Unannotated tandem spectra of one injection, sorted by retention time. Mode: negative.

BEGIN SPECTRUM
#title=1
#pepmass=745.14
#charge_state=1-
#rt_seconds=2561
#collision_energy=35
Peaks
[488.44,115]|[503.48,100]|[517.27,164]|[558.97,270]|[560.21,141]|
[563.04,183]|[564.06,160]|[602.43,108]|[651.15,92]|[653.79,77]|
[657.94,126]|[659.24,212]|[660.45,174]|[661.94,141]|[663.71,77]|
[675.13,186]|[676.59,228]|[677.37,180]|[684.16,123]|[685.23,85]|
[686.23,101]|[697.52,134]|[698.29,282]|[699.08,999]|[721.67,521]|
[723.04,173]|[724.94,120]|[734.26,177]
END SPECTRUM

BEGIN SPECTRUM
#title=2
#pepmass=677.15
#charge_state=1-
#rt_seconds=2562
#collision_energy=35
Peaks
[497.03,50]|[514.99,999]|[516.00,228]
END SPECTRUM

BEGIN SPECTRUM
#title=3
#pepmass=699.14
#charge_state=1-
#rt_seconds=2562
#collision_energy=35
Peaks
[519.04,73]|[537.08,999]|[538.10,231]
END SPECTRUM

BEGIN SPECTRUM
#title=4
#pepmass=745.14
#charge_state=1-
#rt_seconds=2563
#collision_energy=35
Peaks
[281.05,90]|[306.04,125]|[408.10,91]|[460.41,96]|[520.92,104]|
[558.98,650]|[562.87,199]|[580.94,304]|[591.88,125]|[610.23,114]|
[624.09,90]|[651.14,149]|[659.26,375]|[676.14,187]|[676.93,441]|
[678.05,303]|[684.91,89]|[697.39,249]|[698.61,999]|[699.28,416]|
[701.98,91]|[704.55,179]|[720.58,253]|[721.49,222]|[722.60,454]|
[723.96,118]|[724.68,113]|[728.45,122]
END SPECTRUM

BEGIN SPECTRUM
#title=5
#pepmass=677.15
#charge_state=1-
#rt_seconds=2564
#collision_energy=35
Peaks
[496.92,45]|[514.97,999]|[516.11,250]
END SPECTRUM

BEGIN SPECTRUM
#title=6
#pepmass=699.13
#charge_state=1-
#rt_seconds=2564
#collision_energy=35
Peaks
[519.02,64]|[537.04,999]|[538.00,251]
END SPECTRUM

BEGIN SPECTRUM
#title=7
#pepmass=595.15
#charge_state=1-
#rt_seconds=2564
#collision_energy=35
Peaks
[177.02,41]|[179.05,21]|[221.04,54]|[268.98,37]|[271.02,296]|
[271.99,41]|[323.02,999]|[324.09,154]|[449.11,43]|[500.98,127]|
[501.97,20]
END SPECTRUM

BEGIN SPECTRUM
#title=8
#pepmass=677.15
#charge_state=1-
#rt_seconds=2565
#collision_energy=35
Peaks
[497.07,54]|[515.00,999]|[516.00,250]
END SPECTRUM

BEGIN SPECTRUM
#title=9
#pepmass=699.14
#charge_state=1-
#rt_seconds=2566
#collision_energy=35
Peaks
[519.15,69]|[536.96,999]|[538.02,231]
END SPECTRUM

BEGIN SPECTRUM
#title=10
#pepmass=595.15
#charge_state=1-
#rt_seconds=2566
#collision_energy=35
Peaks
[177.00,21]|[179.14,28]|[221.04,50]|[271.06,289]|[272.05,26]|
[323.01,999]|[324.09,122]|[433.12,22]|[449.07,54]|[500.94,106]|
[502.05,25]
END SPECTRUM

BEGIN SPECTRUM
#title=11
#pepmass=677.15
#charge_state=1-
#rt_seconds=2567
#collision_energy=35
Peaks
[496.93,55]|[514.98,999]|[516.06,272]
END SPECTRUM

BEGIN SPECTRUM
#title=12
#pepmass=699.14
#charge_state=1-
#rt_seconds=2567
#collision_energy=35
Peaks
[519.04,67]|[537.01,999]|[537.99,239]
END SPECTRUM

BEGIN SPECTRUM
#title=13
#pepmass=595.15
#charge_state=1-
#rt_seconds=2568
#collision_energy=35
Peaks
[176.91,23]|[179.10,31]|[221.05,57]|[262.98,23]|[269.04,21]|
[270.99,257]|[272.10,36]|[323.02,999]|[324.11,140]|[449.10,45]|
[475.05,20]|[501.02,109]
END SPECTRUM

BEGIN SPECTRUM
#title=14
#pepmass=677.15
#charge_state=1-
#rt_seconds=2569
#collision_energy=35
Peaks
[496.89,53]|[514.97,999]|[516.02,225]
END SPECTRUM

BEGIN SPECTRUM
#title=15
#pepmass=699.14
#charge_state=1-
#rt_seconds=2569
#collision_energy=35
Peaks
[519.05,67]|[536.99,999]|[538.02,255]
END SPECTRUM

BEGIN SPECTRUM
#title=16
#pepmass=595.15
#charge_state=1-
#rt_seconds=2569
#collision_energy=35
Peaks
[176.94,23]|[179.05,21]|[220.94,54]|[270.95,263]|[272.08,32]|
[323.00,999]|[324.11,131]|[433.02,22]|[449.04,46]|[501.01,84]|
[502.05,20]
END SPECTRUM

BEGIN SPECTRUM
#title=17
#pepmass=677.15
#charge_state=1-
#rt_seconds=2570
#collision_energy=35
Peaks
[496.97,47]|[514.99,999]|[516.04,202]
END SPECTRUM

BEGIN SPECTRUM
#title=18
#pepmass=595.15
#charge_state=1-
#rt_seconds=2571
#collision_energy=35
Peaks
[177.02,24]|[179.05,24]|[220.90,52]|[270.99,282]|[271.96,40]|
[322.97,999]|[324.11,140]|[433.11,22]|[449.07,34]|[500.94,128]|
[501.96,28]
END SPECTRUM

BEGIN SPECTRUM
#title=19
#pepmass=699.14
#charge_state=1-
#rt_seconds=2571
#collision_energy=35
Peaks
[519.12,69]|[537.00,999]|[537.98,258]
END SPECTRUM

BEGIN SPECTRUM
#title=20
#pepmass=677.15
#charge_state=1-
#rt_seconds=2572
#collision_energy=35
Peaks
[353.07,22]|[496.94,47]|[515.02,999]|[516.02,236]
END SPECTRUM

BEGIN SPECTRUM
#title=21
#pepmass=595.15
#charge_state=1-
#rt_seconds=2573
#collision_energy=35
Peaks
[177.02,32]|[178.99,32]|[221.03,56]|[270.96,268]|[271.96,50]|
[323.00,999]|[324.12,181]|[433.04,33]|[449.07,32]|[501.03,106]
END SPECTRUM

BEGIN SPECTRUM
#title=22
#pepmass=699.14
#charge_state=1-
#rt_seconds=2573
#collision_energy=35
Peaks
[519.08,55]|[537.02,999]|[538.09,229]
END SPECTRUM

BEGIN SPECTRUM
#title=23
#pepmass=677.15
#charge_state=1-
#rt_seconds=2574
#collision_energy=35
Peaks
[353.09,21]|[496.95,49]|[515.05,999]|[516.08,240]
END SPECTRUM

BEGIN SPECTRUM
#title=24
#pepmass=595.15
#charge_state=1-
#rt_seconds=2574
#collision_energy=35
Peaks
[177.08,30]|[179.07,29]|[221.00,62]|[271.00,266]|[272.04,26]|
[323.01,999]|[323.99,126]|[433.15,26]|[448.99,39]|[500.99,106]|
[502.02,31]|[526.91,23]
END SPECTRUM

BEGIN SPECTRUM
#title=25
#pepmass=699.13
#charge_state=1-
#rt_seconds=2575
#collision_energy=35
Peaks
[519.05,78]|[536.97,999]|[537.99,277]|[653.02,23]
END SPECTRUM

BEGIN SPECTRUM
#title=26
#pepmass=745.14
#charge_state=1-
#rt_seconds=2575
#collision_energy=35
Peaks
[282.11,79]|[304.08,52]|[452.98,40]|[509.45,32]|[524.12,36]|
[558.84,80]|[563.81,68]|[571.11,81]|[587.14,74]|[603.44,58]|
[629.15,33]|[637.03,36]|[654.26,50]|[658.77,56]|[659.51,67]|
[675.31,45]|[697.14,999]|[698.39,350]|[699.22,398]|[700.17,112]|
[708.12,63]|[720.36,97]|[721.25,37]|[722.78,35]|[723.90,74]|
[725.04,47]|[726.31,53]|[728.27,51]
END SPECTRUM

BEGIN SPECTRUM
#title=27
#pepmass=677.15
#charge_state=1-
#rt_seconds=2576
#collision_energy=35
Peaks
[496.96,58]|[514.94,999]|[516.04,237]
END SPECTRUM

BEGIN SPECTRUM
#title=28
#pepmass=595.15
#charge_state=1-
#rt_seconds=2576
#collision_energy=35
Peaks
[177.03,25]|[178.91,22]|[221.07,53]|[271.03,278]|[272.12,43]|
[323.04,999]|[324.03,159]|[433.19,46]|[449.02,52]|[501.02,135]|
[524.77,22]|[526.84,34]|[571.33,42]
END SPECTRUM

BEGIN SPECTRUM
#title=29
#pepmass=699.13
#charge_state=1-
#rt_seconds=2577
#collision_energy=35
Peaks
[347.93,28]|[519.14,56]|[537.03,999]|[538.12,215]|[592.92,34]|
[619.05,21]|[640.82,23]|[653.01,61]|[653.97,26]
END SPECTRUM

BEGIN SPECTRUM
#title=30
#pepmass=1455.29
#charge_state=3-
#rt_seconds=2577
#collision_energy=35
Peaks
[1096.16,212]|[1401.57,348]|[1402.37,193]|[1405.43,243]|[1406.52,253]|
[1410.15,224]|[1411.32,274]|[1412.16,235]|[1412.97,383]|[1413.84,225]|
[1415.55,232]|[1416.53,796]|[1417.38,250]|[1418.45,371]|[1419.40,338]|
[1420.77,241]|[1422.10,896]|[1423.17,559]|[1425.92,290]|[1426.59,479]|
[1427.45,871]|[1428.36,584]|[1429.31,286]|[1432.02,416]|[1432.70,182]|
[1433.47,616]|[1434.37,999]|[1437.61,352]
END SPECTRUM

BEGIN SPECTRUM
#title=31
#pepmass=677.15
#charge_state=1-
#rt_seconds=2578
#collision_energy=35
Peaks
[353.09,27]|[496.97,52]|[514.93,999]|[515.99,241]
END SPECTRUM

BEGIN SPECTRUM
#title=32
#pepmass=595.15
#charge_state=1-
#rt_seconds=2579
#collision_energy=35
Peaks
[177.00,22]|[179.04,27]|[221.00,40]|[270.98,261]|[271.91,38]|
[322.98,999]|[324.03,124]|[433.08,92]|[448.96,31]|[501.02,104]|
[502.04,23]|[526.75,56]|[548.86,31]|[571.29,41]
END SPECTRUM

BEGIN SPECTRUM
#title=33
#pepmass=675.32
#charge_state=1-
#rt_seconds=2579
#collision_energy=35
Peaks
[220.97,106]|[262.85,208]|[281.39,29]|[293.80,37]|[299.01,32]|
[403.11,43]|[411.25,97]|[495.09,89]|[510.84,33]|[512.01,101]|
[513.04,349]|[514.07,65]|[515.09,467]|[538.74,33]|[552.17,31]|
[573.25,999]|[574.27,154]|[590.37,33]|[591.01,42]|[594.91,126]|
[615.46,44]|[627.98,47]|[629.00,200]|[630.04,55]|[631.39,61]|
[638.47,44]|[655.29,68]|[657.21,153]
END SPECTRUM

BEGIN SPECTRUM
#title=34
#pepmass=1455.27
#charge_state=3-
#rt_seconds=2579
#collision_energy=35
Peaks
[1096.22,181]|[1395.71,165]|[1401.93,233]|[1404.78,247]|[1406.21,168]|
[1407.70,174]|[1408.67,155]|[1410.51,254]|[1411.36,214]|[1412.72,350]|
[1413.51,151]|[1416.29,805]|[1416.98,364]|[1417.73,251]|[1418.90,449]|
[1419.72,209]|[1421.58,363]|[1422.53,465]|[1423.35,388]|[1426.13,454]|
[1427.32,828]|[1428.21,683]|[1429.08,290]|[1431.99,288]|[1432.98,551]|
[1434.01,999]|[1434.72,429]|[1437.30,168]
END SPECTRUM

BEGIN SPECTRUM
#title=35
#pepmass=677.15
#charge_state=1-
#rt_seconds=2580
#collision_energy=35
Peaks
[353.13,25]|[496.95,52]|[514.98,999]|[516.06,276]|[573.18,35]
END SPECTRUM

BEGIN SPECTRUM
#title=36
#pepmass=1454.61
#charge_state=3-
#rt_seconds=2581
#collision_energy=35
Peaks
[1396.61,142]|[1402.42,185]|[1404.71,223]|[1406.47,163]|[1410.20,355]|
[1411.18,263]|[1412.02,392]|[1412.94,541]|[1413.94,237]|[1416.30,999]|
[1417.33,431]|[1418.41,258]|[1419.33,382]|[1420.34,270]|[1421.52,337]|
[1422.29,275]|[1423.12,659]|[1424.09,151]|[1425.73,145]|[1426.75,619]|
[1427.82,794]|[1428.66,331]|[1429.46,353]|[1432.03,440]|[1433.11,734]|
[1433.80,533]|[1434.67,957]|[1437.80,304]
END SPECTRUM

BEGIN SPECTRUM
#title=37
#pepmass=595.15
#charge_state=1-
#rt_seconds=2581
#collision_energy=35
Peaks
[220.99,48]|[271.03,269]|[272.15,24]|[323.05,999]|[324.11,109]|
[433.06,92]|[449.10,25]|[501.11,87]|[501.96,39]|[524.95,43]|
[526.84,80]|[551.11,58]
END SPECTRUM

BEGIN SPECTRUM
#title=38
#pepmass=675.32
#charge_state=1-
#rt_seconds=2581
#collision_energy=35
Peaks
[221.01,35]|[262.69,197]|[305.98,33]|[322.80,52]|[410.98,132]|
[433.19,43]|[468.68,38]|[494.97,106]|[496.25,47]|[497.24,42]|
[511.22,39]|[513.06,351]|[514.02,77]|[515.06,449]|[552.12,63]|
[573.16,999]|[574.17,214]|[593.45,48]|[595.17,70]|[613.67,32]|
[628.10,88]|[628.97,180]|[631.04,67]|[634.24,47]|[638.58,32]|
[655.34,45]|[657.30,132]|[658.30,88]
END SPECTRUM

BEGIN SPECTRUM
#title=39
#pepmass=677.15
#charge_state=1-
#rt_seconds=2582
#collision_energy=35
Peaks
[496.90,53]|[514.98,999]|[516.03,245]|[573.16,40]
END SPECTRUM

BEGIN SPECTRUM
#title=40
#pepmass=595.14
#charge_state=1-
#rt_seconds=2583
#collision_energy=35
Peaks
[177.05,35]|[220.97,47]|[270.98,319]|[272.09,31]|[323.03,999]|
[324.06,148]|[433.12,73]|[449.01,44]|[450.11,25]|[500.98,104]|
[511.16,21]|[524.80,38]|[525.79,22]|[526.91,85]|[549.17,33]|
[551.22,37]
END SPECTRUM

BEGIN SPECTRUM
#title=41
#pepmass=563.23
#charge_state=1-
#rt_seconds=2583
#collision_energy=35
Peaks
[494.95,29]|[515.81,40]|[519.13,999]
END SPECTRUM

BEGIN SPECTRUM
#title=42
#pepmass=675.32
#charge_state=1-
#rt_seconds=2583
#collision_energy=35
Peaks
[221.02,176]|[221.84,53]|[262.82,305]|[306.21,56]|[411.09,223]|
[495.00,233]|[511.03,72]|[513.07,324]|[513.95,116]|[515.13,451]|
[552.52,72]|[555.12,68]|[573.18,999]|[574.21,307]|[585.01,75]|
[595.21,117]|[599.19,81]|[606.80,58]|[615.43,130]|[628.78,99]|
[629.73,230]|[630.80,128]|[631.71,53]|[651.70,53]|[654.95,56]|
[656.27,226]|[657.23,218]|[658.23,64]
END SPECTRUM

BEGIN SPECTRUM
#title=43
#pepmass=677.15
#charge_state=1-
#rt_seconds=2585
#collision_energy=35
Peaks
[497.01,46]|[514.99,999]|[516.13,237]|[573.30,46]
END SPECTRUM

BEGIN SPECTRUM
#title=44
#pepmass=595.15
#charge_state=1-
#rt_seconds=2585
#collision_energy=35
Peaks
[176.99,25]|[220.93,42]|[270.98,274]|[272.04,35]|[323.01,999]|
[324.05,141]|[433.15,65]|[449.16,43]|[501.03,125]|[524.83,27]|
[526.85,43]
END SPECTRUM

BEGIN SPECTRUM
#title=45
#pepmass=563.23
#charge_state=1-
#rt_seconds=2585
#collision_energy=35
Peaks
[515.60,35]|[519.11,999]
END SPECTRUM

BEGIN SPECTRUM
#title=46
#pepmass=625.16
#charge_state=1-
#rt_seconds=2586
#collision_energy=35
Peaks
[221.00,38]|[271.05,24]|[287.09,22]|[301.01,428]|[302.13,45]|
[322.97,999]|[324.12,138]|[449.05,29]|[463.13,65]|[474.97,21]|
[500.91,68]|[502.22,28]|[556.86,21]
END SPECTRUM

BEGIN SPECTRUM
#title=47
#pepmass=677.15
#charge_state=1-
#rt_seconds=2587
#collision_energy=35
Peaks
[497.07,43]|[514.93,999]|[516.02,247]|[573.08,29]
END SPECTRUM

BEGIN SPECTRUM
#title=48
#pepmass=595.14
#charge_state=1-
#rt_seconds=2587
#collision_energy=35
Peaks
[221.12,50]|[271.02,265]|[272.11,44]|[323.06,999]|[324.08,132]|
[433.13,32]|[449.11,53]|[501.01,121]|[524.78,32]|[526.84,35]
END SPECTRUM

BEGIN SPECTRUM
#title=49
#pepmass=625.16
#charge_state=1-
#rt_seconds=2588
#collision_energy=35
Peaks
[221.11,51]|[263.12,26]|[287.16,36]|[301.02,564]|[302.10,93]|
[323.02,999]|[324.04,125]|[449.07,23]|[463.42,28]|[500.92,67]
END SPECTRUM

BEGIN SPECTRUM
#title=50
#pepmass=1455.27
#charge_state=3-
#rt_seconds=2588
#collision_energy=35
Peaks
[1096.28,199]|[1400.91,176]|[1401.80,168]|[1404.40,184]|[1405.22,214]|
[1406.26,200]|[1408.06,179]|[1411.98,251]|[1412.86,353]|[1416.18,792]|
[1417.20,447]|[1418.31,262]|[1419.18,375]|[1420.26,177]|[1421.36,188]|
[1422.52,900]|[1423.65,327]|[1425.88,270]|[1426.65,446]|[1427.49,926]|
[1428.50,665]|[1429.39,348]|[1431.61,197]|[1432.47,379]|[1433.60,999]|
[1434.35,732]|[1435.17,189]|[1437.59,347]
END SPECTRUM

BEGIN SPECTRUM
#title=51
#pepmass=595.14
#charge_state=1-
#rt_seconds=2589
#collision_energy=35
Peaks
[177.04,24]|[221.06,61]|[270.99,300]|[272.05,31]|[323.02,999]|
[324.08,172]|[433.04,35]|[449.06,37]|[501.03,91]|[502.09,23]|
[524.82,21]|[526.85,42]|[548.88,23]
END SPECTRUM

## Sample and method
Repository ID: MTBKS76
